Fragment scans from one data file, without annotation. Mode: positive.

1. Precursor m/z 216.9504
MZ 84.9597 h 100; MZ 118.0517 h 10; MZ 158.9274 h 12; MZ 216.9509 h 20

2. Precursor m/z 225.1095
MZ 69.9396 h 6; MZ 70.0706 h 7; MZ 194.1173 h 100; MZ 195.0863 h 9; MZ 195.9120 h 5; MZ 195.9971 h 13; MZ 225.1099 h 94

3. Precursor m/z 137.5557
MZ 68.0495 h 100; MZ 69.0573 h 38; MZ 77.0623 h 3; MZ 78.9496 h 4; MZ 98.9838 h 4; MZ 101.0290 h 12; MZ 114.9705 h 38; MZ 121.0281 h 10; MZ 132.9581 h 3; MZ 134.0084 h 4

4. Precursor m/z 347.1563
MZ 55.0433 h 3; MZ 68.0495 h 5; MZ 134.0089 h 23; MZ 173.0741 h 5; MZ 194.1173 h 100; MZ 195.9965 h 7; MZ 207.0610 h 36; MZ 347.1546 h 28

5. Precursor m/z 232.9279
MZ 58.8621 h 92; MZ 67.5650 h 94; MZ 71.7976 h 5; MZ 71.8529 h 100; MZ 125.9857 h 74; MZ 133.1190 h 76; MZ 143.2924 h 5; MZ 164.9196 h 6

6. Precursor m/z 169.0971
MZ 116.9660 h 4; MZ 123.0994 h 17; MZ 124.1057 h 100; MZ 169.0969 h 4

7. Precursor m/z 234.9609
MZ 56.9884 h 34; MZ 57.0700 h 100; MZ 84.9231 h 34; MZ 84.9596 h 47; MZ 151.0738 h 63; MZ 179.1071 h 42

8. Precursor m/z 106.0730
MZ 52.0077 h 1; MZ 69.9594 h 13; MZ 79.0543 h 19; MZ 96.0546 h 1; MZ 97.0617 h 17; MZ 98.0681 h 20; MZ 106.0731 h 100

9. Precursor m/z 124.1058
MZ 97.0950 h 5; MZ 98.1011 h 5; MZ 105.0667 h 26; MZ 106.0730 h 55; MZ 107.0793 h 44; MZ 108.0852 h 3; MZ 124.1059 h 100

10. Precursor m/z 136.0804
MZ 108.0858 h 100

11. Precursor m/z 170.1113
MZ 124.1058 h 29; MZ 125.1122 h 100

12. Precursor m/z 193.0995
MZ 58.0653 h 17; MZ 135.0441 h 100; MZ 175.9158 h 6; MZ 193.0997 h 57
